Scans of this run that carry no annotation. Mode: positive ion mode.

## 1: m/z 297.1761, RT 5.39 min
124.075 | 18%; 125.086 | 28%; 126.090 | 35%; 131.073 | 50%; 132.079 | 9%; 138.089 | 6%; 154.075 | 71%; 164.071 | 26%; 166.086 | 100%; 167.089 | 12%; 179.095 | 14%; 180.102 | 73%; 181.101 | 5%; 271.142 | 10%

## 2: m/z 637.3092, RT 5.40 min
89.060 | 52%; 102.067 | 38%; 124.080 | 53%; 133.086 | 100%; 144.078 | 17%; 146.093 | 21%; 166.090 | 30%; 177.112 | 71%; 188.102 | 19%; 221.139 | 18%; 335.138 | 29%; 347.136 | 18%; 634.301 | 63%; 635.301 | 25%

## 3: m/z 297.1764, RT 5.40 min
125.083 | 37%; 126.092 | 46%; 131.072 | 51%; 136.077 | 9%; 140.075 | 12%; 150.092 | 13%; 154.076 | 53%; 166.086 | 100%; 167.090 | 11%; 179.094 | 17%; 180.103 | 60%; 181.106 | 11%; 271.145 | 10%; 285.157 | 12%

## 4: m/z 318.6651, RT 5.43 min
121.087 | 6%; 124.075 | 8%; 137.060 | 15%; 138.092 | 7%; 180.102 | 100%; 181.104 | 12%; 204.030 | 13%; 206.046 | 9%; 222.044 | 13%; 223.050 | 9%; 224.059 | 13%; 240.057 | 16%; 242.071 | 9%; 258.070 | 6%

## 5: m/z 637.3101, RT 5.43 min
89.060 | 32%; 102.068 | 29%; 124.081 | 37%; 133.086 | 100%; 144.077 | 32%; 146.094 | 21%; 166.090 | 34%; 177.112 | 64%; 188.103 | 30%; 210.120 | 22%; 456.221 | 22%; 510.232 | 17%; 634.297 | 19%; 635.310 | 51%

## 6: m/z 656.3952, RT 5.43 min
89.059 | 20%; 102.067 | 17%; 124.080 | 41%; 133.087 | 100%; 144.076 | 23%; 146.094 | 33%; 155.098 | 21%; 166.092 | 25%; 175.095 | 15%; 177.112 | 49%; 188.102 | 15%; 210.117 | 23%; 221.137 | 29%; 653.274 | 28%

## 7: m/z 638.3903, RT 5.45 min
80.055 | 28%; 89.059 | 76%; 102.068 | 16%; 124.080 | 35%; 133.086 | 100%; 144.077 | 39%; 146.095 | 41%; 155.098 | 20%; 166.089 | 25%; 168.107 | 18%; 177.112 | 84%; 188.101 | 22%; 221.139 | 14%; 635.309 | 30%

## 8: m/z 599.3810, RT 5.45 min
73.029 | 5%; 80.055 | 3%; 89.059 | 8%; 102.067 | 4%; 124.079 | 5%; 133.085 | 10%; 144.076 | 3%; 166.089 | 4%; 177.112 | 5%; 180.102 | 100%; 181.105 | 17%; 303.170 | 4%; 304.171 | 4%; 305.185 | 7%

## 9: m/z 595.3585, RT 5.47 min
89.059 | 7%; 102.067 | 4%; 124.079 | 6%; 133.087 | 7%; 166.088 | 4%; 177.115 | 3%; 180.102 | 100%; 181.106 | 10%; 303.171 | 20%; 304.172 | 8%; 305.182 | 4%; 343.164 | 4%; 344.170 | 5%; 468.246 | 5%

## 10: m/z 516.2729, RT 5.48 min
95.084 | 7%; 133.084 | 5%; 302.035 | 3%; 429.231 | 21%; 430.238 | 6%; 431.245 | 10%; 447.243 | 39%; 448.245 | 14%; 449.258 | 7%; 465.251 | 100%; 466.259 | 38%; 467.265 | 12%; 483.261 | 4%; 494.258 | 4%

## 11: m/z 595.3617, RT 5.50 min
87.043 | 8%; 89.060 | 46%; 102.068 | 8%; 124.078 | 13%; 133.087 | 44%; 166.090 | 9%; 177.113 | 13%; 180.102 | 100%; 303.170 | 45%; 304.166 | 9%; 343.167 | 8%; 345.176 | 10%; 463.248 | 9%; 560.315 | 10%

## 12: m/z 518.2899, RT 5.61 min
162.113 | 38%; 262.248 | 13%; 395.222 | 19%; 413.235 | 77%; 414.237 | 16%; 431.247 | 100%; 432.253 | 15%; 447.243 | 17%; 449.259 | 67%; 450.261 | 39%; 460.154 | 17%; 467.268 | 25%; 468.274 | 16%; 469.279 | 12%

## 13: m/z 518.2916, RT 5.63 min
162.112 | 60%; 262.252 | 26%; 395.227 | 28%; 396.226 | 12%; 413.236 | 67%; 414.236 | 17%; 431.244 | 100%; 432.250 | 28%; 433.258 | 12%; 449.257 | 63%; 450.260 | 15%; 460.153 | 22%; 467.266 | 57%; 468.269 | 11%

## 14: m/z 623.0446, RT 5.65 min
89.060 | 16%; 133.085 | 12%; 289.944 | 7%; 331.951 | 9%; 393.968 | 26%; 413.974 | 13%; 415.975 | 13%; 455.987 | 20%; 475.990 | 11%; 477.986 | 34%; 478.988 | 10%; 540.007 | 100%; 541.008 | 10%; 558.016 | 41%

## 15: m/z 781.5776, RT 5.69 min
89.059 | 4%; 133.088 | 6%; 188.106 | 4%; 309.258 | 27%; 310.260 | 4%; 319.244 | 4%; 337.252 | 11%; 338.255 | 5%; 355.262 | 44%; 356.265 | 9%; 373.273 | 100%; 374.281 | 22%; 391.285 | 43%; 392.288 | 12%

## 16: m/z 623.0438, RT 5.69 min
89.060 | 14%; 133.085 | 19%; 177.110 | 8%; 331.956 | 8%; 373.960 | 7%; 393.969 | 16%; 413.977 | 20%; 415.972 | 12%; 455.992 | 14%; 475.994 | 14%; 477.986 | 41%; 540.006 | 100%; 541.016 | 17%; 558.019 | 45%

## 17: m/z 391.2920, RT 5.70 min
105.070 | 21%; 107.086 | 25%; 119.085 | 23%; 121.101 | 19%; 145.101 | 100%; 147.116 | 28%; 149.132 | 25%; 159.118 | 26%; 199.148 | 42%; 201.165 | 31%; 213.164 | 31%; 215.180 | 22%; 309.257 | 70%; 355.264 | 32%

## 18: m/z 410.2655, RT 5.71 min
245.156 | 53%; 277.060 | 47%; 309.252 | 78%; 337.249 | 45%; 356.273 | 69%; 373.277 | 80%; 392.244 | 100%; 401.247 | 77%; 401.759 | 51%; 410.262 | 98%

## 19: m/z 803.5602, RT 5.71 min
411.255 | 17%; 412.252 | 5%; 413.267 | 100%; 414.267 | 40%; 415.275 | 10%

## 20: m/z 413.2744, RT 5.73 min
147.116 | 2%; 239.180 | 2%; 276.889 | 2%; 312.910 | 3%; 375.013 | 1%; 411.251 | 100%

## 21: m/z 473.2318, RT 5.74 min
409.200 | 7%; 411.242 | 10%; 412.256 | 10%; 413.262 | 13%; 427.217 | 50%; 428.221 | 18%; 433.226 | 6%; 435.245 | 10%; 436.724 | 10%; 445.226 | 100%; 446.231 | 22%; 447.235 | 8%; 463.235 | 12%; 471.306 | 8%

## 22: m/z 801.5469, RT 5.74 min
218.998 | 1%; 235.048 | 1%; 271.148 | 1%; 411.157 | 1%; 411.250 | 100%; 412.256 | 23%; 413.263 | 18%; 414.276 | 5%; 415.279 | 1%; 429.261 | 2%

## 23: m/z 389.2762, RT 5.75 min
105.070 | 18%; 107.085 | 28%; 119.085 | 24%; 145.101 | 59%; 147.116 | 100%; 148.121 | 20%; 159.117 | 27%; 161.132 | 21%; 197.131 | 20%; 199.147 | 34%; 211.149 | 18%; 213.162 | 25%; 307.242 | 28%; 325.252 | 68%

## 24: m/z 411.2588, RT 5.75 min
161.099 | 100%; 215.181 | 74%

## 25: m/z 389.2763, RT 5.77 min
105.069 | 33%; 133.102 | 23%; 145.101 | 53%; 147.118 | 100%; 157.101 | 22%; 159.117 | 27%; 161.132 | 20%; 197.132 | 29%; 199.148 | 35%; 211.150 | 18%; 213.164 | 33%; 307.244 | 24%; 325.256 | 64%; 335.236 | 25%

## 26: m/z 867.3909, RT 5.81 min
155.071 | 6%; 299.140 | 4%; 303.170 | 4%; 401.263 | 4%; 437.197 | 36%; 438.194 | 5%; 453.168 | 100%; 454.168 | 24%; 572.850 | 4%

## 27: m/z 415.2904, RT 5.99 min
93.072 | 43%; 107.086 | 44%; 133.102 | 60%; 147.117 | 44%; 149.134 | 46%; 161.133 | 57%; 175.151 | 38%; 201.165 | 31%; 215.176 | 33%; 221.152 | 39%; 357.280 | 77%; 395.223 | 69%; 396.230 | 60%; 413.237 | 100%

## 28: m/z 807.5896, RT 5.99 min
357.279 | 8%; 358.283 | 2%; 415.282 | 100%; 416.286 | 24%; 417.288 | 4%; 433.294 | 15%; 434.294 | 4%; 608.420 | 4%; 608.920 | 4%; 609.423 | 2%

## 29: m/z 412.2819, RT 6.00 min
135.117 | 6%; 147.116 | 7%; 149.132 | 4%; 163.149 | 6%; 175.146 | 6%; 195.139 | 4%; 215.179 | 6%; 221.153 | 9%; 261.187 | 5%; 321.257 | 4%; 339.268 | 5%; 357.279 | 100%; 358.284 | 27%; 395.226 | 10%

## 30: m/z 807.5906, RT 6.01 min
357.280 | 7%; 358.279 | 2%; 413.266 | 29%; 414.271 | 9%; 415.282 | 100%; 416.286 | 27%; 417.287 | 3%; 433.293 | 15%; 434.297 | 5%; 435.299 | 1%; 608.422 | 3%; 608.923 | 2%; 609.417 | 1%; 805.528 | 1%

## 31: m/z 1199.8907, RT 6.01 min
357.285 | 3%; 413.266 | 36%; 414.266 | 8%; 415.282 | 83%; 416.288 | 22%; 433.291 | 14%; 449.257 | 2%; 805.555 | 9%; 806.572 | 6%; 807.470 | 2%; 807.575 | 100%; 808.579 | 63%; 809.585 | 11%; 810.590 | 3%

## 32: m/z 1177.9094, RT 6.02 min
357.279 | 82%; 358.282 | 14%; 359.284 | 4%; 373.275 | 7%; 375.291 | 51%; 376.293 | 11%; 393.303 | 11%; 767.584 | 10%; 768.588 | 4%; 783.576 | 6%; 784.574 | 6%; 785.594 | 100%; 786.596 | 47%; 787.599 | 12%

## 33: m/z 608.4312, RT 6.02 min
133.086 | 16%; 177.115 | 9%; 339.269 | 9%; 357.279 | 100%; 358.281 | 39%; 402.762 | 7%; 403.262 | 7%; 410.256 | 11%; 410.753 | 15%; 411.267 | 19%; 411.764 | 12%; 412.272 | 18%; 449.260 | 10%; 579.218 | 7%

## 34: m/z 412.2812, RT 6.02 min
107.084 | 11%; 119.085 | 8%; 149.132 | 13%; 195.138 | 9%; 215.178 | 8%; 221.153 | 12%; 238.258 | 8%; 247.170 | 9%; 261.185 | 11%; 263.201 | 9%; 275.202 | 12%; 355.257 | 17%; 357.279 | 100%; 358.282 | 35%

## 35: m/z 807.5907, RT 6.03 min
89.060 | 2%; 205.117 | 2%; 357.283 | 4%; 358.274 | 2%; 411.267 | 2%; 413.266 | 67%; 414.274 | 10%; 415.282 | 100%; 416.284 | 29%; 417.291 | 3%; 433.294 | 11%; 434.296 | 3%; 608.416 | 2%; 608.911 | 1%

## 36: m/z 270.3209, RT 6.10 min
100.111 | 8%; 102.130 | 27%; 114.915 | 11%; 133.064 | 8%; 151.007 | 8%; 184.204 | 18%; 186.221 | 100%; 187.224 | 21%; 264.095 | 8%

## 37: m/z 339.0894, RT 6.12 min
70.996 | 10%; 100.020 | 7%; 120.044 | 24%; 126.037 | 16%; 132.047 | 9%; 158.063 | 15%; 160.043 | 100%; 161.046 | 9%; 180.048 | 13%; 186.058 | 88%; 187.061 | 7%; 190.033 | 100%; 191.033 | 12%; 192.030 | 9%

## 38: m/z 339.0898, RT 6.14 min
70.995 | 17%; 100.022 | 12%; 120.044 | 27%; 126.037 | 26%; 127.044 | 8%; 132.048 | 15%; 158.064 | 21%; 160.043 | 95%; 161.047 | 8%; 180.047 | 9%; 186.059 | 74%; 187.063 | 7%; 190.032 | 100%; 191.038 | 10%

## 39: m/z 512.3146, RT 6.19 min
126.022 | 21%; 151.075 | 100%; 152.077 | 20%; 175.113 | 11%; 191.107 | 12%; 205.120 | 6%; 362.236 | 7%; 509.317 | 5%; 510.396 | 6%

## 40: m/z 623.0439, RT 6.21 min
89.060 | 7%; 133.086 | 7%; 289.942 | 6%; 353.954 | 6%; 393.973 | 13%; 413.975 | 11%; 415.976 | 8%; 455.987 | 18%; 475.995 | 14%; 477.988 | 37%; 540.007 | 100%; 541.014 | 11%; 558.018 | 32%; 559.024 | 6%

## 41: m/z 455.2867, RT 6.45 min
79.054 | 5%; 91.052 | 4%; 97.100 | 4%; 98.984 | 100%; 135.116 | 6%; 139.006 | 5%; 155.011 | 96%; 156.017 | 5%; 173.022 | 13%; 173.143 | 5%; 208.922 | 4%; 313.270 | 7%; 399.216 | 4%; 423.175 | 4%

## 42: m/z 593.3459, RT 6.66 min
133.087 | 1%; 180.101 | 29%; 181.105 | 5%; 299.141 | 1%; 300.137 | 1%; 301.155 | 100%; 301.259 | 1%; 302.158 | 17%; 303.164 | 2%; 305.191 | 1%; 306.185 | 2%; 355.180 | 1%

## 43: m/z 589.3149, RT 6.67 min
89.058 | 1%; 180.102 | 39%; 181.100 | 2%; 232.135 | 1%; 299.140 | 14%; 300.140 | 4%; 301.155 | 100%; 302.158 | 11%; 303.167 | 2%; 305.184 | 4%; 323.122 | 2%; 428.236 | 1%; 464.224 | 3%; 466.242 | 2%

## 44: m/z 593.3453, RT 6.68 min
164.920 | 2%; 180.102 | 41%; 181.105 | 6%; 259.144 | 1%; 273.165 | 2%; 299.141 | 6%; 300.140 | 3%; 301.155 | 100%; 302.159 | 20%; 303.163 | 4%; 466.227 | 2%; 467.241 | 1%

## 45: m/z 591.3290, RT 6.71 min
124.076 | 2%; 180.102 | 42%; 181.108 | 2%; 273.156 | 1%; 299.138 | 10%; 300.142 | 1%; 301.155 | 100%; 302.159 | 14%; 303.170 | 17%; 304.172 | 2%; 465.224 | 1%; 466.231 | 9%; 467.235 | 2%

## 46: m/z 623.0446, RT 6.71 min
80.054 | 5%; 89.061 | 6%; 331.959 | 7%; 393.969 | 11%; 411.988 | 4%; 413.983 | 6%; 415.976 | 10%; 455.987 | 14%; 457.988 | 7%; 475.994 | 14%; 477.992 | 26%; 540.006 | 100%; 541.007 | 10%; 558.017 | 33%

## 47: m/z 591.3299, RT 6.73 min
89.057 | 2%; 124.075 | 3%; 180.102 | 34%; 181.105 | 4%; 273.157 | 2%; 299.139 | 9%; 300.143 | 2%; 301.155 | 100%; 302.158 | 19%; 303.170 | 18%; 304.170 | 2%; 305.174 | 2%; 466.234 | 13%; 467.238 | 2%

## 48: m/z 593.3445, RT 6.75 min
180.102 | 37%; 181.105 | 5%; 273.158 | 1%; 301.155 | 100%; 302.159 | 19%; 303.169 | 10%; 304.171 | 2%; 305.186 | 2%; 466.230 | 4%

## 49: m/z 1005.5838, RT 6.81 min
629.268 | 31%; 630.272 | 15%; 631.277 | 7%; 647.275 | 100%; 648.273 | 41%; 649.288 | 25%; 650.288 | 7%; 899.264 | 5%

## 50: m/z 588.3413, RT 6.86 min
124.076 | 3%; 180.102 | 36%; 181.106 | 2%; 273.158 | 2%; 299.142 | 3%; 301.155 | 100%; 302.158 | 14%; 303.170 | 16%; 304.173 | 1%; 466.234 | 8%; 467.238 | 2%

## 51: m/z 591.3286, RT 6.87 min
124.076 | 3%; 180.102 | 37%; 181.105 | 4%; 273.159 | 1%; 299.140 | 2%; 301.155 | 100%; 302.158 | 17%; 303.170 | 16%; 304.175 | 4%; 466.235 | 8%; 467.233 | 2%

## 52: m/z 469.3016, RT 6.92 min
83.084 | 2%; 97.101 | 5%; 98.984 | 57%; 150.099 | 2%; 151.073 | 2%; 155.010 | 100%; 156.016 | 3%; 173.022 | 8%; 175.075 | 2%; 229.048 | 4%; 421.267 | 11%; 422.272 | 3%; 439.287 | 2%

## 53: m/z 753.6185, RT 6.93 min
135.116 | 5%; 149.132 | 8%; 163.149 | 7%; 177.164 | 6%; 195.136 | 6%; 209.154 | 5%; 223.169 | 6%; 249.184 | 8%; 263.200 | 5%; 323.272 | 10%; 341.285 | 18%; 342.290 | 5%; 359.295 | 100%; 360.297 | 31%

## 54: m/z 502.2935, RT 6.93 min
176.994 | 2%; 397.242 | 22%; 398.245 | 14%; 415.252 | 52%; 416.257 | 16%; 433.263 | 67%; 434.267 | 20%; 435.264 | 3%; 451.273 | 100%; 452.278 | 30%; 453.275 | 5%; 469.276 | 4%; 499.370 | 2%; 500.377 | 2%

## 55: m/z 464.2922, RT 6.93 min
98.984 | 15%; 133.101 | 10%; 149.095 | 42%; 155.011 | 13%; 175.147 | 16%; 397.243 | 26%; 398.248 | 27%; 415.251 | 91%; 416.249 | 23%; 421.269 | 16%; 433.264 | 100%; 434.265 | 41%; 451.273 | 99%; 452.279 | 45%

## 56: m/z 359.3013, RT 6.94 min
81.069 | 44%; 91.055 | 22%; 93.070 | 69%; 95.086 | 82%; 107.086 | 82%; 109.101 | 53%; 119.085 | 25%; 121.102 | 92%; 133.101 | 43%; 135.117 | 100%; 147.117 | 33%; 149.132 | 56%; 161.132 | 20%; 163.148 | 23%

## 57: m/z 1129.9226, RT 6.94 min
195.139 | 1%; 323.274 | 2%; 341.284 | 10%; 342.287 | 3%; 359.295 | 100%; 360.299 | 28%; 361.301 | 3%; 699.564 | 2%; 717.579 | 2%; 735.590 | 6%; 736.600 | 3%; 753.601 | 10%; 754.604 | 5%; 755.607 | 2%

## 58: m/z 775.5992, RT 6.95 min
149.132 | 2%; 195.135 | 2%; 323.275 | 2%; 359.295 | 15%; 360.297 | 3%; 399.287 | 100%; 400.291 | 33%; 401.290 | 3%; 415.252 | 4%; 433.266 | 2%; 451.274 | 2%; 755.530 | 8%; 756.531 | 4%; 773.539 | 4%

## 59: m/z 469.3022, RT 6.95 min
97.103 | 4%; 98.985 | 50%; 149.097 | 9%; 155.011 | 100%; 156.016 | 12%; 173.021 | 5%; 229.046 | 6%; 321.274 | 4%; 414.225 | 7%; 415.248 | 4%; 421.268 | 35%; 422.277 | 6%; 439.279 | 9%; 451.276 | 4%

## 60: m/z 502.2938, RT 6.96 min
397.241 | 30%; 398.240 | 6%; 415.252 | 47%; 416.255 | 14%; 433.264 | 59%; 434.179 | 2%; 434.264 | 16%; 435.271 | 2%; 451.274 | 100%; 452.278 | 24%; 453.278 | 7%; 455.269 | 1%; 469.285 | 2%; 499.379 | 3%

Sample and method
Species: Homo sapiens
Acquired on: maXis
Preparation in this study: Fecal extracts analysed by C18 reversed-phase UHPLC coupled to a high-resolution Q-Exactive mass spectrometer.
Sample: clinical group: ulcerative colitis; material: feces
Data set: IBD Severity Part 2 Human Samples
Repository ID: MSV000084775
